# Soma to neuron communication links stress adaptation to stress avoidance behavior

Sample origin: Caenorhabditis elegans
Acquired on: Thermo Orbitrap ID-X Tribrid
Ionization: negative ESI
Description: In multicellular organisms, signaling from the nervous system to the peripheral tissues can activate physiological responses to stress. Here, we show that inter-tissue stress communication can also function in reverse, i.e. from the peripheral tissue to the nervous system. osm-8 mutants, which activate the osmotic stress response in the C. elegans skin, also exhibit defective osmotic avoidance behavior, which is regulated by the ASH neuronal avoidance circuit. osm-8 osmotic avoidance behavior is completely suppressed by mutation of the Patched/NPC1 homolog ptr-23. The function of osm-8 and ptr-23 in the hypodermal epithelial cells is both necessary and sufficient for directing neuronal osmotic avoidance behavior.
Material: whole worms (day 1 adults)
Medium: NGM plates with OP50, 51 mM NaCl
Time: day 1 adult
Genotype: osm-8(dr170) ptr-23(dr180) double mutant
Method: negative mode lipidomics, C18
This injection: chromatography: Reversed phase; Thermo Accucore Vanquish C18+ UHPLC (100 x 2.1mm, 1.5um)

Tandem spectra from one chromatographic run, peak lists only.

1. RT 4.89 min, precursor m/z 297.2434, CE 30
181.1521  0.048, 297.2439  1.000

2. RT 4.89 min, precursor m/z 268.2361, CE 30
50.7140  0.274, 61.1670  0.247, 72.9931  0.289, 80.6588  0.235, 83.8015  0.251, 90.2361  0.240, 93.6670  0.248, 128.7955  0.263, 148.7646  0.242, 217.0110  0.226, 268.2372  1.000

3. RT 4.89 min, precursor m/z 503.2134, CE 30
59.0138  0.161, 97.0667  0.060, 111.8898  0.054, 115.8774  0.055, 255.2324  0.054, 503.2132  1.000

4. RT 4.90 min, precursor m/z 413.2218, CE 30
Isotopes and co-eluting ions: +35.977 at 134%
59.0136  0.345, 255.2350  0.130, 380.4330  0.072, 413.2215  1.000

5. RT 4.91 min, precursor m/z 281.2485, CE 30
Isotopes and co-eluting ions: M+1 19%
281.1684  0.006, 281.2486  1.000, 281.3305  0.008

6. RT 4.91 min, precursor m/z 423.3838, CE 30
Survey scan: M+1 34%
61.9881  0.041, 65.2865  0.024, 84.2786  0.029, 93.5259  0.027, 138.7090  0.028, 423.3848  1.000

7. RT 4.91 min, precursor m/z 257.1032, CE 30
153.0923  0.815, 257.1028  1.000

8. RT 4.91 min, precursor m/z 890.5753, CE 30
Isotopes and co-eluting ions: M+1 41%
103.0676  0.092, 168.0433  0.120, 171.1037  0.137, 209.1181  0.191, 211.1341  0.102, 281.2490  1.000, 291.1982  0.371, 309.2071  0.179, 728.4562  0.127, 782.3640  0.101

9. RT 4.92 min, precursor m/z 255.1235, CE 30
255.1640  0.005, 255.2329  1.000, 255.3043  0.007

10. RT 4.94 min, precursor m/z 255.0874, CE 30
255.1630  0.006, 255.2330  1.000, 255.3036  0.007

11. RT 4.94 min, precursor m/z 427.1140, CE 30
59.0137  1.000, 87.0086  0.476, 130.1604  0.434, 320.2038  0.445, 355.3252  0.466, 395.1254  0.854, 409.9926  0.480

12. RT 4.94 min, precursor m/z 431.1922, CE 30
56.5425  0.160, 59.0137  1.000, 100.9191  0.168, 142.5055  0.185, 401.1221  0.542

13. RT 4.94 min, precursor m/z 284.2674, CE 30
53.8600  0.048, 66.6083  0.043, 86.4156  0.042, 115.6504  0.040, 198.3915  0.043, 205.2676  0.047, 284.2646  1.000

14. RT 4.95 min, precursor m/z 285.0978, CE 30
59.0139  1.000, 87.0086  0.620

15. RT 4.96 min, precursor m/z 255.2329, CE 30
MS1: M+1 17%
255.1631  0.006, 255.2045  0.027, 255.2329  1.000, 255.2870  0.006, 255.3034  0.006

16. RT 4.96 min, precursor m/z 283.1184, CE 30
282.2522  1.000, 283.1909  0.008, 283.2578  0.417

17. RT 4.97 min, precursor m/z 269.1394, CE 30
72.9926  1.000

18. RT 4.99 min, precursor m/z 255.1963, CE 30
255.1617  0.006, 255.2025  0.033, 255.2329  1.000, 255.2871  0.005, 255.3030  0.007

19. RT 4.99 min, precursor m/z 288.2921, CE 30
59.0138  1.000, 185.9630  0.035, 203.9518  0.033, 203.9723  0.138, 227.9726  0.136, 288.2922  0.256

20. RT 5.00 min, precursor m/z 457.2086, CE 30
59.0139  0.960, 149.8979  0.221, 281.2471  1.000, 425.1377  0.405, 457.2126  0.329

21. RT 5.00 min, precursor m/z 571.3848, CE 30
65.5438  0.870, 85.5655  1.000, 107.6656  0.760, 129.4611  0.740, 131.4917  0.701, 153.3831  0.788, 174.0574  0.856, 314.4493  0.784, 435.8099  0.824

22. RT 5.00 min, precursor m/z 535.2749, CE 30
59.0140  1.000, 97.0652  0.568, 99.0453  0.715, 100.9339  0.659

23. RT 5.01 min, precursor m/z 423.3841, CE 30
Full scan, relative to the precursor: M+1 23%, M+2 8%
59.0136  0.024, 84.0886  0.025, 267.0368  0.021, 381.1368  0.024, 423.3849  1.000

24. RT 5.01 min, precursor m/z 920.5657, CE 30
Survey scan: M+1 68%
152.9957  0.106, 168.0443  0.146, 224.0695  0.099, 244.1429  0.079, 301.2188  0.310, 303.2345  0.257, 305.2489  1.000, 315.1975  0.148, 319.2273  0.222, 439.1900  0.089, 764.3858  0.085, 844.1714  0.086

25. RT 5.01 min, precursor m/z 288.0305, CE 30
59.0138  1.000, 172.8058  0.030, 185.9633  0.049, 203.9739  0.110, 227.9734  0.126, 228.9801  0.037

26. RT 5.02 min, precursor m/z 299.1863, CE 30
59.0137  0.986, 87.0087  0.702, 124.0720  0.291, 217.0033  0.810, 299.1897  1.000

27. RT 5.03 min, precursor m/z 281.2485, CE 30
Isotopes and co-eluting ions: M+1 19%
281.1681  0.007, 281.2487  1.000, 281.3304  0.007

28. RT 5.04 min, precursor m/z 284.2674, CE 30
50.3617  0.058, 50.7103  0.051, 56.7503  0.050, 58.7796  0.060, 59.0140  0.092, 61.1948  0.055, 65.5271  0.053, 72.4318  0.050, 81.0136  0.055, 123.4013  0.053, 284.2669  1.000

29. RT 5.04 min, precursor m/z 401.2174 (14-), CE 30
1087.2238  0.878, 4174.3003  1.000

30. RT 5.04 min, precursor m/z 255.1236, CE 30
255.1616  0.008, 255.2008  0.039, 255.2328  1.000, 255.2869  0.006, 255.3032  0.007

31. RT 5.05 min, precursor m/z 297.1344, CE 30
215.0924  1.000

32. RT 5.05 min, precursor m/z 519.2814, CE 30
57.0347  0.111, 59.0139  0.291, 113.0607  0.117, 504.3036  1.000

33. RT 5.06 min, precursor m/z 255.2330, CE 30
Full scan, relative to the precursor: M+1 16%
255.1616  0.009, 255.2008  0.038, 255.2328  1.000, 255.2867  0.006, 255.3037  0.007

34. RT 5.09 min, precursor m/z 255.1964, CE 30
255.1627  0.006, 255.2003  0.040, 255.2328  1.000

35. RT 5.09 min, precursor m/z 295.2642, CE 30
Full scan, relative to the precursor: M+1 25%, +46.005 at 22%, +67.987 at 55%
202.8351  0.076, 295.2636  1.000

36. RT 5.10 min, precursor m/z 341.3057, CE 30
59.0139  0.143, 121.0954  0.082, 200.1649  0.074, 341.3086  1.000

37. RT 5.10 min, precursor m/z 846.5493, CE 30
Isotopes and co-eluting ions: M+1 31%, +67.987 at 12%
119.8485  0.348, 253.2180  0.716, 267.2331  1.000, 279.1961  0.893, 281.2493  0.683, 293.2140  0.958, 379.8293  0.382, 614.5130  0.354

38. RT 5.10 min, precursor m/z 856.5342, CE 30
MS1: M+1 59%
137.0579  0.207, 241.2176  0.393, 279.2319  1.000, 281.2505  0.608, 295.2278  0.359, 782.5193  0.475, 847.6297  0.225

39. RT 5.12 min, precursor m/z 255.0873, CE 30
255.1626  0.006, 255.1999  0.045, 255.2328  1.000

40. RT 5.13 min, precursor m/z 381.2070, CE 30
59.0363  0.149, 61.9888  0.156, 115.9455  0.147, 165.9612  0.133, 217.0024  0.312, 381.2087  1.000

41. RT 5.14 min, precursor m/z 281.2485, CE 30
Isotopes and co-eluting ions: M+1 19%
281.2487  1.000, 281.3303  0.007

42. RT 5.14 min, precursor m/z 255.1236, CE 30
87.0088  1.000

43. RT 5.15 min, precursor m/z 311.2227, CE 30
232.2858  0.357, 311.2226  1.000

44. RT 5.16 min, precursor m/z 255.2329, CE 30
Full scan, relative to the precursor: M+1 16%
255.1614  0.008, 255.1996  0.048, 255.2328  1.000, 255.2873  0.006, 255.3033  0.007

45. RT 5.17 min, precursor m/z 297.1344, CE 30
296.2675  0.043, 297.1345  0.050, 297.1741  0.062, 297.2061  0.073, 297.2439  1.000, 297.2815  0.649

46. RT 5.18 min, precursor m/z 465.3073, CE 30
59.0139  1.000, 61.9885  0.368, 101.1211  0.260, 196.1021  0.324, 383.3523  0.267

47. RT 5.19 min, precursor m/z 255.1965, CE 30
255.1235  0.005, 255.1616  0.009, 255.1994  0.049, 255.2328  1.000, 255.2587  0.021

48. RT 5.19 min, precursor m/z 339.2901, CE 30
52.1895  0.086, 59.0140  0.145, 72.7605  0.094, 150.4452  0.096, 189.5661  0.084, 222.5288  0.083, 339.2928  1.000

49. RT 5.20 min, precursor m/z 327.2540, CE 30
59.0138  0.514, 65.9649  0.196, 87.0087  0.203, 131.9179  0.188, 146.9844  0.179, 319.9169  0.195, 327.2566  1.000

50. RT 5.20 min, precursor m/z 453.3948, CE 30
50.5763  0.122, 52.4518  0.157, 52.8584  0.133, 61.9885  0.147, 105.8187  0.127, 166.4868  0.118, 453.3987  1.000

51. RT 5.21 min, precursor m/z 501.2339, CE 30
59.0138  0.330, 120.0498  0.131, 126.8694  0.124, 130.9625  0.132, 333.0737  0.151, 401.0832  0.126, 435.9636  0.140, 501.2335  1.000

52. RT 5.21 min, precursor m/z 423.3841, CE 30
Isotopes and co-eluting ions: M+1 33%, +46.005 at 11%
51.9879  0.049, 70.9612  0.042, 382.9018  0.055, 423.3849  1.000

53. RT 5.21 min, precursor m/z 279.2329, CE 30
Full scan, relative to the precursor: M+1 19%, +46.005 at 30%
263.3149  0.086, 279.2334  1.000

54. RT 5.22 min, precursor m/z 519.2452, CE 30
59.0140  0.306, 222.8005  0.089, 359.1536  1.000, 501.2361  0.488

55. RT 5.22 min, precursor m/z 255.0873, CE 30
87.0085  1.000

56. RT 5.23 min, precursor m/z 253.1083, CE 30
125.9125  0.159, 179.8522  0.173, 209.1552  1.000, 224.7387  0.177

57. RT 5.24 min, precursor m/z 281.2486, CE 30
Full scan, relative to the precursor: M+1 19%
281.1693  0.005, 281.1831  0.007, 281.2486  1.000, 281.3119  0.006, 281.3303  0.007

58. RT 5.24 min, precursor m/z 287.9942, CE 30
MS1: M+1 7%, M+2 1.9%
59.0138  1.000, 185.9629  0.054, 203.9735  0.095, 227.9730  0.159

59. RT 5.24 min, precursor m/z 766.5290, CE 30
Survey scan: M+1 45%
85.1708  0.056, 187.8262  0.011, 216.1503  0.011, 251.5658  0.011, 309.5142  0.012, 766.5297  1.000

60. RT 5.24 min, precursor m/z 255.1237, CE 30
173.0449  1.000

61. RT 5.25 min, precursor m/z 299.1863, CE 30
59.0139  0.574, 87.0090  0.599, 120.0323  0.251, 217.0040  0.743, 299.1885  1.000

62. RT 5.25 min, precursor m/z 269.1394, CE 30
130.0030  1.000

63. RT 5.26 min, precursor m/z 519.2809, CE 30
59.0137  0.136, 238.2832  0.086, 359.1547  1.000, 501.2343  0.521

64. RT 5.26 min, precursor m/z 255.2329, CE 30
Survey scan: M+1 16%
255.1617  0.010, 255.1995  0.052, 255.2329  1.000, 255.2869  0.006, 255.3031  0.007

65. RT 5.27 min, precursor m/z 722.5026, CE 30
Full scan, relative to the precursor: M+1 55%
83.7390  0.056, 86.4939  0.058, 116.1719  0.051, 165.3927  0.057, 173.6984  0.054, 234.3666  0.060, 722.5035  1.000

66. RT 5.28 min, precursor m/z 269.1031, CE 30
269.1724  0.009, 269.2195  0.032, 269.2487  1.000, 269.3242  0.007

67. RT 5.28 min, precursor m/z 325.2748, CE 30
57.0731  0.452, 84.0340  0.391, 195.1963  0.456, 325.2776  1.000

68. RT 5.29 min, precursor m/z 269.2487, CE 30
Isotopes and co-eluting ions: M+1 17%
269.1723  0.008, 269.2207  0.029, 269.2487  1.000, 269.3245  0.007

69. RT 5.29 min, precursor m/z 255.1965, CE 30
57.0345  0.079, 255.1988  1.000

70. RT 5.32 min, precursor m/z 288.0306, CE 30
59.0138  1.000, 185.9630  0.047, 203.9724  0.151, 227.9734  0.161, 228.9807  0.036

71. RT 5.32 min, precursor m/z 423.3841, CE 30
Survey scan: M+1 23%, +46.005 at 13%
61.9883  0.089, 96.0559  0.064, 233.1703  0.060, 423.3856  1.000

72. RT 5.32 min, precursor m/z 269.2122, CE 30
269.1722  0.007, 269.2211  0.029, 269.2487  1.000, 269.3240  0.007

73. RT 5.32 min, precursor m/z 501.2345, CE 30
59.0140  0.529, 79.0901  0.282, 295.0092  0.305, 457.8721  0.331, 501.2394  1.000

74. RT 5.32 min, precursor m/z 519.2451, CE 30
59.0138  0.547, 87.0091  0.422, 138.1766  0.267, 359.1541  1.000, 501.2370  0.644
